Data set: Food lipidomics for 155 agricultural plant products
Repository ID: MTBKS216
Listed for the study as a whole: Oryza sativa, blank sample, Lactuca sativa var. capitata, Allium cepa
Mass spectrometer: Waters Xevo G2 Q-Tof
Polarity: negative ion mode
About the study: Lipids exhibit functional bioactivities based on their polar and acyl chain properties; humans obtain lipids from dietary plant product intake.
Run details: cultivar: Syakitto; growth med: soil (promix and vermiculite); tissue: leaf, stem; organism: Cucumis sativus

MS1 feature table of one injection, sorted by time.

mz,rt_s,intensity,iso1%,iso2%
723.439,113,1.9e2,-,-
223.841,113,3.6e2,-,-
784.409,113,3.5e2,-,-
320.716,114,4.3e2,-,-
691.427,114,3.5e2,-,-
695.469,114,3.0e2,-,-
297.869,114,2.5e2,-,-
768.427,114,2.2e2,-,-
785.434,114,2.4e2,62,-
645.225,114,2.1e2,-,-
243.901,115,2.9e2,-,-
158.976,115,6.7e2,-,-
802.424,115,3.1e2,-,-
721.420,115,3.6e2,-,-
869.473,115,3.2e2,-,-
299.870,115,3.8e2,-,-
299.203,115,2.5e2,-,-
671.466,116,4.5e2,-,-
322.711,116,3.7e2,-,-
101.934,116,2.5e2,-,-
540.337,116,6.8e2,39,-
255.826,116,5.4e2,-,-
187.864,116,3.0e2,-,-
160.842,117,5.2e2,-,-
297.873,117,4.0e2,-,-
144.924,117,3.3e2,-,-
123.056,117,2.2e2,-,-
134.033,117,3.3e2,-,-
243.900,117,2.3e2,-,-
225.800,117,2.3e2,-,-
144.878,118,2.9e2,-,-
221.844,118,7.8e2,-,-
478.108,118,3.3e2,-,-
691.438,118,3.2e2,-,-
695.462,118,2.6e2,-,-
255.823,118,5.2e2,-,-
122.030,118,2.4e2,-,-
541.323,119,4.1e2,-,-
137.011,119,2.4e2,-,-
102.933,119,2.4e2,-,-
199.808,119,4.6e2,-,-
299.207,119,3.4e2,-,-
263.891,120,4.5e2,-,-
671.473,120,2.9e2,-,-
123.060,120,2.4e2,-,-
693.456,120,3.5e2,-,-
695.468,120,2.1e2,-,-
121.040,120,1.9e2,-,-
691.449,120,4.0e2,-,-
144.880,120,2.6e2,-,-
116.926,120,2.4e2,-,-
180.841,121,7.7e2,-,-
257.820,121,6.3e2,-,-
158.974,121,4.6e2,-,-
320.717,121,3.1e2,-,-
145.054,121,2.2e2,-,-
221.842,121,7.9e2,-,-
670.440,121,2.8e2,-,-
144.926,122,2.9e2,-,-
259.816,122,2.3e2,-,-
669.440,122,5.1e2,-,-
137.008,122,3.2e2,-,-
136.051,122,2.6e2,-,-
125.035,122,2.2e2,-,-
221.845,123,7.5e2,-,-
322.718,123,4.0e2,-,-
162.841,124,3.4e2,-,-
243.896,124,2.6e2,-,-
658.418,124,6.2e2,-,-
255.821,124,4.3e2,-,-
713.415,124,4.0e2,49,-
221.842,125,7.4e2,-,-
107.025,125,3.5e2,-,-
123.057,125,2.8e2,-,-
263.883,125,2.4e2,-,-
199.805,125,6.2e2,-,-
136.047,125,4.9e2,-,-
101.933,125,3.2e2,-,-
299.869,125,2.3e2,-,-
160.839,126,3.1e2,-,-
144.882,126,3.1e2,-,-
851.512,126,2.3e2,-,-
319.772,126,1.9e2,-,-
257.820,126,3.9e2,-,-
134.033,126,3.4e2,-,-
867.511,127,2.4e2,-,-
218.881,127,2.2e2,-,-
822.521,127,4.0e2,-,-
142.881,127,2.8e2,-,-
657.216,127,4.6e2,-,-
130.039,127,2.0e2,-,-
851.529,128,3.1e2,-,-
768.442,128,5.8e2,-,-
674.403,128,3.6e2,-,-
144.923,128,3.0e2,-,-
857.482,128,2.7e2,-,-
320.715,128,3.3e2,-,-
430.617,128,3.0e2,-,-
144.885,129,2.1e2,-,-
873.485,129,3.4e2,-,-
549.344,129,2.6e2,-,-
201.802,129,1.9e2,-,-
144.879,129,2.3e2,-,-
838.501,129,4.6e2,48,-
884.516,130,3.0e2,-,-
123.055,130,2.1e2,-,-
900.506,130,5.1e2,-,-
868.530,130,4.0e2,-,-
663.430,130,2.9e2,-,-
109.042,130,6.2e2,-,-
600.354,131,6.5e2,-,-
883.506,131,4.2e2,-,-
819.497,131,3.1e2,-,-
137.010,131,3.0e2,-,-
627.364,132,6.3e2,-,-
671.461,132,5.9e2,-,-
693.440,132,3.8e2,-,-
662.329,132,3.6e2,-,-
495.306,132,2.8e2,-,-
602.340,132,2.5e2,-,-
613.387,132,2.3e2,-,-
299.198,132,2.1e2,-,-
195.810,133,7.7e2,-,-
160.842,133,3.5e2,-,-
101.934,134,2.0e2,-,-
223.837,134,2.6e2,-,-
694.458,134,2.7e2,-,-
148.052,134,2.0e2,-,-
693.454,135,3.6e2,-,-
322.718,135,2.8e2,-,-
261.891,135,3.8e2,-,-
288.757,135,2.9e2,-,-
134.038,135,2.3e2,-,-
255.824,135,5.8e2,-,-
107.025,135,2.2e2,-,-
869.493,135,3.7e2,-,-
691.440,136,4.3e2,-,-
115.919,136,2.1e2,-,-
724.349,136,3.2e2,-,-
257.817,137,4.9e2,-,-
867.501,137,3.0e2,-,-
611.368,137,6.6e2,19,-
837.509,137,3.0e2,-,-
320.715,137,2.6e2,-,-
297.872,137,2.4e2,-,-
669.449,137,4.9e2,-,-
162.839,137,3.3e2,-,-
243.900,138,3.4e2,-,-
884.503,138,2.4e2,-,-
144.886,138,2.2e2,-,-
322.720,138,5.9e2,-,-
600.347,138,2.1e2,-,-
611.384,138,5.2e2,-,-
144.925,138,2.2e2,-,-
119.021,139,2.6e2,-,-
199.807,139,4.8e2,-,-
263.891,139,2.7e2,-,-
838.498,139,3.3e2,-,-
101.935,139,2.1e2,-,-
124.052,140,2.2e2,-,-
320.719,140,3.3e2,-,-
144.922,140,2.7e2,-,-
160.840,140,2.4e2,-,-
695.469,140,2.6e2,-,-
837.510,140,3.9e2,-,-
137.006,140,3.1e2,-,-
200.860,140,2.5e2,-,-
322.714,141,4.1e2,-,-
670.471,141,2.3e2,-,-
693.439,141,5.0e2,-,-
225.797,141,3.8e2,-,-
187.861,141,2.8e2,-,-
671.462,141,4.4e2,-,-
148.054,141,2.2e2,-,-
753.443,141,6.8e2,-,-
146.962,141,2.4e2,-,-
766.459,142,2.0e2,-,-
299.870,142,2.0e2,-,-
671.470,142,4.5e2,-,-
259.818,142,2.5e2,-,-
147.060,142,1.9e2,-,-
116.929,143,2.7e2,-,-
160.837,143,2.1e2,-,-
299.201,143,2.2e2,-,-
669.452,143,6.6e2,-,-
255.825,144,5.4e2,-,-
396.115,144,3.4e2,-,-
257.818,144,7.0e2,-,-
440.057,145,4.0e2,-,-
113.034,145,3.5e2,-,-
223.845,145,2.0e2,-,-
870.507,145,3.3e2,84,-
157.045,145,2.6e2,-,-
498.074,145,2.6e2,-,-
377.141,146,6.0e2,-,-
766.453,146,3.1e2,-,-
148.055,146,2.0e2,-,-
637.385,146,3.7e2,-,-
144.879,146,3.7e2,-,-
134.034,146,2.4e2,-,-
854.490,146,2.3e2,-,-
765.447,146,3.7e2,-,-
243.899,146,2.7e2,-,-
406.151,146,2.2e2,-,-
136.050,146,2.0e2,-,-
134.893,146,4.3e2,-,-
406.146,146,3.5e2,-,-
607.398,146,3.2e2,-,-
322.718,146,2.8e2,-,-
694.466,146,1.9e2,-,-
257.819,147,5.6e2,-,-
692.447,147,2.1e2,-,-
669.460,147,4.7e2,-,-
107.024,147,3.0e2,-,-
673.248,147,2.0e2,-,-
160.845,147,2.8e2,-,-
610.372,148,2.4e2,-,-
199.806,148,7.0e2,-,-
223.837,148,2.7e2,-,-
144.055,148,2.2e2,-,-
647.430,148,5.9e2,-,-
227.794,148,2.4e2,-,-
869.486,148,2.7e2,-,-
142.880,148,2.3e2,-,-
257.816,149,6.2e2,-,-
148.052,149,2.4e2,-,-
853.477,149,3.2e2,55,-
845.476,149,2.2e2,-,-
299.859,149,2.1e2,-,-
669.451,149,6.2e2,45,-
663.418,149,3.5e2,-,-
847.479,149,3.4e2,-,-
142.885,149,2.6e2,-,-
322.710,149,2.4e2,-,-
106.043,149,2.0e2,-,-
693.449,150,4.4e2,-,-
115.920,150,2.1e2,-,-
691.435,150,6.4e2,-,-
782.482,150,3.2e2,-,-
136.048,150,2.0e2,-,-
219.847,150,7.7e2,-,-
144.922,150,5.7e2,-,-
637.410,150,5.1e2,-,-
259.819,151,3.6e2,-,-
694.449,151,2.1e2,-,-
762.253,151,2.0e2,-,-
605.375,151,2.0e2,-,-
670.462,151,3.4e2,-,-
160.840,151,2.8e2,-,-
669.444,151,6.4e2,-,-
747.450,151,6.3e2,26,-
257.820,152,5.4e2,-,-
671.472,152,5.3e2,-,-
848.492,152,2.3e2,-,-
647.428,152,3.3e2,-,-
101.931,152,2.5e2,-,-
760.259,152,2.3e2,-,-
106.040,152,2.0e2,-,-
841.505,152,6.4e2,-,-
653.423,152,5.4e2,-,-
691.445,152,4.3e2,-,-
148.051,152,2.3e2,-,-
868.492,152,2.1e2,-,-
257.824,153,4.4e2,-,-
121.038,153,3.6e2,-,-
138.022,153,2.1e2,-,-
693.453,153,4.9e2,-,-
670.449,153,4.5e2,-,-
1155.993,153,3.4e2,181,-
107.027,153,2.3e2,-,-
322.713,154,3.1e2,-,-
637.378,154,6.6e2,-,-
136.048,154,3.0e2,-,-
162.837,154,2.7e2,-,-
137.009,154,2.5e2,-,-
868.504,154,2.5e2,54,-
122.037,154,2.1e2,-,-
653.419,154,6.1e2,-,-
647.421,154,5.5e2,-,-
691.427,154,5.1e2,-,-
144.881,154,2.8e2,-,-
159.979,154,2.1e2,-,-
916.570,155,3.6e2,-,-
577.372,155,2.9e2,-,-
796.474,155,3.2e2,-,-
299.203,155,2.2e2,-,-
700.344,155,3.7e2,-,-
672.465,155,3.6e2,-,-
107.023,155,2.9e2,-,-
692.432,155,2.7e2,-,-
134.034,155,2.0e2,-,-
691.467,156,2.8e2,-,-
160.846,156,2.0e2,-,-
634.409,156,6.4e2,-,-
694.461,156,2.2e2,-,-
669.456,156,4.9e2,-,-
851.521,157,4.9e2,-,-
322.719,157,3.9e2,-,-
243.897,157,3.7e2,-,-
968.528,157,3.0e2,-,-
836.547,157,5.6e2,-,-
933.536,157,4.8e2,-,-
907.554,158,2.4e2,-,-
901.551,158,2.3e2,-,-
101.935,158,2.0e2,-,-
882.552,158,3.6e2,-,-
870.524,158,2.6e2,-,-
1031.556,158,2.6e2,-,-
906.535,158,3.5e2,-,-
137.011,158,2.7e2,-,-
257.818,158,6.1e2,-,-
124.050,158,2.7e2,-,-
120.058,158,2.6e2,-,-
144.885,159,2.7e2,-,-
884.505,159,2.5e2,-,-
900.554,159,6.8e2,-,-
784.475,159,5.2e2,-,-
852.509,159,4.2e2,-,-
918.563,159,3.9e2,-,-
263.886,159,2.0e2,-,-
299.204,159,2.6e2,-,-
647.427,160,3.6e2,-,-
870.547,160,2.9e2,60,-
837.542,160,2.0e2,-,-
829.510,160,4.1e2,-,-
144.877,160,1.9e2,-,-
255.823,160,6.1e2,-,-
160.839,161,3.9e2,-,-
261.891,161,2.5e2,-,-
882.562,161,2.4e2,-,-
144.922,161,3.4e2,-,-
259.817,162,2.6e2,-,-
851.527,162,2.0e2,-,-
280.241,162,3.7e2,-,-
999.600,162,3.0e2,-,-
934.551,162,2.2e2,-,-
146.961,162,2.1e2,-,-
144.881,162,2.8e2,-,-
137.008,162,2.3e2,-,-
951.579,163,5.2e2,-,-
1049.529,163,2.1e2,-,-
199.805,163,4.9e2,-,-
900.566,163,3.3e2,-,-
989.534,163,2.8e2,-,-
995.550,163,5.2e2,-,-
670.455,163,4.0e2,-,-
1085.487,163,2.8e2,-,-
1129.571,163,2.2e2,-,-
987.543,163,6.4e2,-,-
917.550,163,4.8e2,-,-
134.035,163,2.9e2,-,-
636.397,163,2.5e2,-,-
107.024,163,2.0e2,-,-
646.422,164,5.7e2,-,-
693.436,164,6.5e2,-,-
949.561,164,4.1e2,-,-
762.254,164,3.1e2,-,-
732.450,164,2.2e2,-,-
671.466,164,5.1e2,-,-
996.567,164,4.9e2,-,-
949.548,164,2.8e2,-,-
731.450,164,6.7e2,40,-
1031.559,164,5.8e2,-,-
1065.529,164,5.3e2,-,-
916.570,164,4.2e2,-,-
1128.560,164,4.0e2,-,-
144.924,164,3.6e2,-,-
988.547,164,3.4e2,-,-
985.532,165,2.2e2,-,-
760.251,165,3.2e2,-,-
322.719,165,2.5e2,-,-
221.843,165,5.9e2,-,-
695.470,165,3.6e2,-,-
243.899,165,2.4e2,-,-
697.487,165,2.3e2,-,-
219.845,166,7.0e2,-,-
144.056,166,2.4e2,-,-
320.717,166,2.4e2,-,-
257.820,166,6.4e2,-,-
831.496,166,5.3e2,-,-
849.523,166,5.6e2,-,-
101.932,166,3.6e2,-,-
465.314,166,2.2e2,-,-
199.806,167,7.2e2,-,-
134.036,167,2.0e2,-,-
221.844,167,6.2e2,-,-
854.518,167,5.2e2,-,-
670.462,167,3.8e2,-,-
830.485,167,2.6e2,-,-
162.838,167,2.5e2,-,-
839.531,167,2.1e2,-,-
944.579,167,3.0e2,-,-
159.982,168,2.6e2,-,-
916.554,168,5.0e2,-,-
691.438,168,3.7e2,-,-
845.482,168,3.4e2,-,-
863.511,168,1.9e2,-,-
693.454,169,5.0e2,-,-
106.041,169,2.1e2,-,-
757.474,169,1.9e2,-,-
